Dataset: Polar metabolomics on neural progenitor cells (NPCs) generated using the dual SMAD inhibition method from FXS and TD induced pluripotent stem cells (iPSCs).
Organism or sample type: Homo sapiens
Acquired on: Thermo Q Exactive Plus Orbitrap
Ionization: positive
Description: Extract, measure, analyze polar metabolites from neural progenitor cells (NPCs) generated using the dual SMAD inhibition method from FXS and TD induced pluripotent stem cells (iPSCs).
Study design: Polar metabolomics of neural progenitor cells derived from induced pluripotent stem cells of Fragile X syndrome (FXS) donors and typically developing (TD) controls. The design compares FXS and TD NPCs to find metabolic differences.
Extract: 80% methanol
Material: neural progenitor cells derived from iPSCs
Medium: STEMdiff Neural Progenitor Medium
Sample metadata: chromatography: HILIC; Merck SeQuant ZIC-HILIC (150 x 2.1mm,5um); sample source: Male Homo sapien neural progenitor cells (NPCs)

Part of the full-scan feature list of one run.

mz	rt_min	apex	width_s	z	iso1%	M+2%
176.962	9.73	6.6e4	18	-	-	-
223.173	9.73	6.3e4	31	-	-	-
379.915	9.73	5.9e4	10	-	-	-
262.907	9.73	5.1e4	9	-	-	-
142.948	9.76	3.1e5	18	-	-	-
277.103	9.76	2.5e5	20	-	-	-
346.041	9.76	2.3e5	10	-	-	-
394.091	9.76	2.1e5	13	-	-	-
278.910	9.76	1.7e5	13	-	-	-
190.071	9.76	1.5e5	13	-	-	-
296.098	9.76	1.4e5	11	-	-	-
219.005	9.76	9.0e4	9	-	-	-
206.055	9.76	7.8e4	16	-	-	-
164.115	9.76	7.7e4	21	-	-	-
282.100	9.76	6.3e4	20	-	-	-
237.016	9.76	5.7e4	7	-	-	-
284.295	9.76	4.6e4	20	-	-	-
330.073	9.78	1.0e5	16	-	-	-
313.029	9.78	9.1e4	7	-	-	-
316.894	9.78	7.4e4	16	-	-	-
258.663	9.78	6.0e4	9	-	-	-
135.081	9.78	5.6e4	159	-	-	-
205.082	9.80	3.1e5	14	-	-	-
273.037	9.80	1.7e5	13	-	-	-
169.097	9.80	6.3e4	36	-	-	-
209.154	9.80	5.8e4	24	-	-	-
515.903	9.80	5.2e4	6	-	-	-
111.044	9.80	5.2e4	33	-	-	-
276.155	9.83	2.8e5	11	-	-	-
355.971	9.83	2.4e5	11	-	-	-
303.048	9.83	1.9e5	13	-	-	-
435.937	9.83	1.4e5	10	-	-	-
104.111	9.83	1.3e5	14	-	-	-
461.188	9.83	1.2e5	17	-	-	-
420.094	9.83	8.9e4	10	-	-	-
198.017	9.83	8.8e4	9	-	-	-
339.968	9.83	6.7e4	6	-	-	-
198.112	9.83	6.1e4	14	-	-	-
339.046	9.85	1.7e5	10	-	-	-
104.111	9.85	1.3e5	13	-	-	-
235.983	9.85	1.2e5	11	-	-	-
291.119	9.85	8.7e4	9	-	-	-
212.085	9.85	7.5e4	28	-	-	-
415.950	9.85	7.5e4	7	-	-	-
105.104	9.85	7.4e4	17	-	-	-
132.115	9.85	7.1e4	11	-	-	-
455.090	9.85	6.7e4	6	-	-	-
360.140	9.85	5.9e4	16	-	-	-
232.170	9.85	5.7e4	10	-	-	-
176.143	9.85	5.5e4	172	-	-	-
283.122	9.85	5.3e4	14	-	-	-
143.118	9.85	4.4e4	19	-	-	-
181.001	9.87	3.5e5	10	-	-	-
276.005	9.87	2.7e5	10	-	-	-
725.926	9.87	2.4e5	21	1	27	-
417.029	9.87	2.0e5	9	-	-	-
97.029	9.87	1.7e5	10	-	-	-
727.001	9.87	1.4e5	10	-	-	-
824.969	9.87	1.0e5	10	-	-	-
649.022	9.87	7.2e4	14	-	-	-
106.112	9.87	6.0e4	10	-	-	-
201.999	9.87	5.8e4	10	-	-	-
101.035	9.87	5.1e4	97	-	-	-
241.180	9.87	4.5e4	10	-	-	-
705.023	9.90	5.6e5	10	1	20	-
199.025	9.90	2.3e5	11	-	-	-
764.082	9.90	1.4e5	9	-	-	-
122.996	9.90	1.2e5	10	-	-	-
902.043	9.90	7.7e4	7	-	-	-
346.125	9.90	6.5e4	7	-	-	-
213.094	9.90	6.1e4	36	-	-	-
123.081	9.90	5.9e4	202	-	-	-
455.014	9.90	5.6e4	6	-	-	-
187.108	9.90	5.3e4	34	-	-	-
602.030	9.92	2.6e5	9	-	-	-
175.083	9.92	2.0e5	11	-	-	-
388.181	9.92	1.7e5	19	-	-	-
553.061	9.92	1.6e5	16	-	-	-
567.970	9.92	1.5e5	20	-	-	-
298.115	9.92	9.3e4	7	-	-	-
257.153	9.92	7.7e4	20	-	-	-
200.201	9.92	6.5e4	80	-	-	-
786.063	9.92	6.0e4	9	-	-	-
111.075	9.92	5.9e4	20	-	-	-
223.173	9.92	5.6e4	26	-	-	-
122.060	9.92	5.2e4	20	-	-	-
168.102	9.92	5.2e4	14	-	-	-
627.949	9.95	5.7e5	16	1	21	18
214.091	9.95	5.7e5	88	-	-	-
262.051	9.95	3.6e5	19	-	-	-
407.269	9.95	2.4e5	319	-	-	-
567.062	9.95	1.8e5	11	-	-	-
359.085	9.95	1.6e5	9	-	-	-
546.999	9.95	1.1e5	13	-	-	-
103.062	9.95	5.2e4	13	-	-	-
348.140	9.97	2.1e5	10	-	-	-
184.067	9.97	1.2e5	13	-	-	-
612.120	9.97	1.1e5	14	-	-	-
348.070	9.97	9.6e4	19	-	-	-
809.011	9.97	6.8e4	6	-	-	-
265.125	9.97	6.0e4	16	-	-	-
146.154	9.97	5.5e4	13	-	-	-
157.170	9.97	5.2e4	14	-	-	-
176.038	9.99	1.8e5	13	-	-	-
706.367	9.99	1.4e5	7	-	-	-
912.004	9.99	1.0e5	10	-	-	-
111.044	9.99	5.4e4	41	-	-	-
324.217	9.99	5.1e4	16	-	-	-
292.982	9.99	4.9e4	7	-	-	-
201.123	9.99	4.8e4	30	-	-	-
265.100	9.99	4.7e4	10	-	-	-
124.044	9.99	4.6e4	9	-	-	-
589.045	10.02	3.3e5	16	1	23	-
398.068	10.02	2.4e5	10	-	-	-
139.098	10.02	1.9e5	34	-	-	-
266.109	10.02	1.0e5	30	-	-	-
290.146	10.02	7.2e4	10	-	-	-
126.128	10.02	6.3e4	29	-	-	-
232.169	10.02	6.0e4	23	-	-	-
450.067	10.02	6.0e4	10	-	-	-
173.129	10.02	5.5e4	16	-	-	-
214.253	10.02	5.5e4	10	-	-	-
139.050	10.02	5.4e4	9	-	-	-
154.123	10.02	4.8e4	24	-	-	-
176.093	10.02	4.5e4	26	-	-	-
191.066	10.04	6.7e5	14	-	-	-
319.113	10.04	3.0e5	10	-	-	-
364.171	10.04	2.3e5	10	-	-	-
366.096	10.04	2.2e5	10	-	-	-
137.082	10.04	1.8e5	175	-	-	-
426.991	10.04	1.7e5	13	-	-	-
163.098	10.04	1.5e5	77	-	-	-
705.939	10.04	1.4e5	19	-	-	-
313.112	10.04	8.9e4	9	-	-	-
551.953	10.04	8.9e4	17	-	-	-
274.014	10.04	7.9e4	11	-	-	-
611.026	10.04	7.5e4	9	-	-	-
150.103	10.04	5.4e4	7	-	-	-
300.217	10.04	5.1e4	11	-	-	-
617.948	10.06	3.1e5	19	-	-	-
617.822	10.06	3.0e5	17	2	63	-
529.987	10.06	2.7e5	13	-	-	-
309.165	10.06	2.6e5	14	-	-	-
706.081	10.06	1.8e5	13	-	-	-
706.225	10.06	1.6e5	16	-	-	-
311.090	10.06	1.2e5	17	-	-	-
747.907	10.06	1.0e5	17	-	-	-
213.048	10.06	8.1e4	6	-	-	-
128.144	10.06	6.9e4	166	-	-	-
705.795	10.06	6.6e4	10	-	-	-
396.197	10.06	6.0e4	9	-	-	-
167.082	10.06	5.6e4	63	-	-	-
82.066	10.06	5.1e4	11	-	-	-
364.065	10.09	2.6e5	11	-	-	-
190.050	10.09	5.3e4	16	-	-	-
267.159	10.09	4.6e4	21	-	-	-
618.073	10.11	3.5e5	19	-	-	-
538.083	10.11	2.1e5	11	-	-	-
357.934	10.11	1.4e5	39	-	-	-
414.884	10.11	8.8e4	10	-	-	-
206.055	10.11	8.2e4	43	-	-	-
358.876	10.11	7.5e4	10	-	-	-
516.426	10.11	6.0e4	23	-	-	-
436.866	10.11	5.7e4	9	-	-	-
456.840	10.11	5.3e4	9	-	-	-
114.128	10.11	4.7e4	10	-	-	-
319.161	10.11	4.6e4	13	-	-	-
134.045	10.14	5.5e5	11	-	-	-
177.051	10.14	4.8e5	9	-	-	-
617.697	10.14	1.3e5	16	-	-	-
278.910	10.14	1.0e5	11	-	-	-
618.449	10.14	9.7e4	16	-	-	-
256.928	10.14	9.4e4	14	-	-	-
706.511	10.14	8.1e4	20	-	-	-
205.118	10.14	7.4e4	6	-	-	-
159.040	10.14	6.9e4	7	-	-	-
259.957	10.14	6.2e4	37	-	-	-
273.189	10.14	4.9e4	11	-	-	-
618.198	10.16	2.6e5	14	-	-	-
306.094	10.16	1.9e5	7	-	-	-
207.005	10.16	1.7e5	11	-	-	-
333.058	10.16	1.2e5	16	-	-	-
278.063	10.16	1.1e5	10	-	-	-
164.008	10.16	8.5e4	39	-	-	-
164.093	10.16	6.5e4	27	-	-	-
389.345	10.16	4.1e4	9	-	-	-
283.019	10.18	6.0e5	10	-	-	-
127.039	10.18	3.5e5	10	-	-	-
225.016	10.18	2.9e5	11	-	-	-
243.026	10.18	2.4e5	10	-	-	-
261.037	10.18	2.3e5	14	-	-	-
109.029	10.18	7.7e4	7	-	-	-
204.008	10.18	5.2e4	10	-	-	-
158.922	10.18	4.8e4	9	-	-	-
98.985	10.21	2.3e5	16	-	-	-
744.083	10.21	1.5e5	11	-	-	-
375.115	10.21	9.0e4	9	-	-	-
315.272	10.21	6.5e4	173	-	-	-
377.166	10.21	6.0e4	7	-	-	-
142.061	10.21	5.9e4	17	-	-	-
